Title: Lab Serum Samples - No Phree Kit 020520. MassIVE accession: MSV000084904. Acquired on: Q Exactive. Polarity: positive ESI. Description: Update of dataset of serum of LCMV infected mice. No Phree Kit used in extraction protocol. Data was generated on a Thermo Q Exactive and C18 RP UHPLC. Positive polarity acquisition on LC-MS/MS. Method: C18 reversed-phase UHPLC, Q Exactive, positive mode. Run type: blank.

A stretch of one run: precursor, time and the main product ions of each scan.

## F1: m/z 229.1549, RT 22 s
70.0657 67 | 84.9604 85 | 103.9970 49 | 114.9528 46 | 118.0184 44 | 142.0868 114 | 177.9811 67 | 219.8781 67 | 229.1548 999

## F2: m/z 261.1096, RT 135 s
75.9902 67 | 81.0416 59 | 84.9603 193 | 179.1575 68 | 261.1098 999

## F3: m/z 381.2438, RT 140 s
123.0420 66 | 170.8915 61 | 184.0737 64 | 191.0015 60 | 234.0335 55 | 246.8274 53 | 289.3424 55 | 300.8490 65 | 330.7679 53 | 333.1891 54 | 381.2430 999

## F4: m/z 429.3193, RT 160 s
55.0549 35 | 57.0707 31 | 58.8925 29 | 69.0706 36 | 76.9762 30 | 81.0705 35 | 97.1015 54 | 109.1014 39 | 160.0197 35 | 319.2996 53 | 320.3015 39 | 429.3176 999

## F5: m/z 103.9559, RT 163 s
58.0660 21 | 60.0815 40 | 62.9299 999

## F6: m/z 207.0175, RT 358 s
115.9643 999 | 116.9726 51 | 133.9747 317 | 156.9906 38 | 165.9910 71 | 184.0016 115

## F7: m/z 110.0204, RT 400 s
67.9356 185 | 68.9358 67 | 68.9434 160 | 69.9344 30 | 72.9378 40 | 77.9994 132 | 86.0070 24 | 87.0046 999 | 88.0047 94 | 90.9483 29 | 96.0098 68 | 97.0100 42

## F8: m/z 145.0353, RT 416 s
55.9353 33 | 62.9299 25 | 72.9378 20 | 78.9977 21 | 84.9603 105 | 90.9484 37 | 97.0081 75 | 102.9708 22 | 103.9561 25 | 104.0090 24 | 116.9726 22 | 118.9678 55 | 121.9665 209 | 122.0196 999 | 145.0353 22

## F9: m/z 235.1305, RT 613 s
84.9603 104 | 91.0873 26 | 171.0329 38 | 189.0431 64 | 212.9470 35 | 235.1308 999

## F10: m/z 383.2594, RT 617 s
71.9549 62 | 153.8323 68 | 345.0829 67 | 383.2585 999

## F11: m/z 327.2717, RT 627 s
55.0551 45 | 71.0860 34 | 77.0060 203 | 83.0862 37 | 84.8741 37 | 95.0165 999 | 95.0860 57 | 103.0043 40 | 109.1018 49 | 118.0314 37 | 184.0735 42 | 214.8274 38 | 235.8955 86 | 263.8889 102 | 286.7136 44 | 316.3745 41 | 327.2728 197

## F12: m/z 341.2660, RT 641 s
60.0855 50 | 63.8872 49 | 91.9952 54 | 92.8878 57 | 95.0860 80 | 114.8864 55 | 130.9447 77 | 187.8793 57 | 341.2674 999

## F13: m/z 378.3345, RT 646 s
70.9124 33 | 108.0334 42 | 114.1136 40 | 269.7449 44 | 378.3345 999

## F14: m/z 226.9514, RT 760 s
59.9020 39 | 59.9227 40 | 67.0300 47 | 69.9357 58 | 90.9772 999 | 93.0958 49 | 94.0805 46 | 135.9258 46 | 186.0774 110 | 194.9049 52 | 200.0946 77 | 204.0194 65

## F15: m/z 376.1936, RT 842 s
184.0741 23 | 237.0580 24 | 283.1139 20 | 331.1363 62 | 333.1508 155 | 334.1717 76 | 335.1671 999 | 336.1700 147 | 351.1614 28 | 353.1778 25 | 376.1929 22

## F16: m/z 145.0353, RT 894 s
55.9353 25 | 62.9299 54 | 78.9977 20 | 84.9603 103 | 85.9461 20 | 90.9483 30 | 97.0081 80 | 103.9560 36 | 104.0090 21 | 116.9724 22 | 118.9678 45 | 121.9665 258 | 122.0196 999 | 126.9724 25
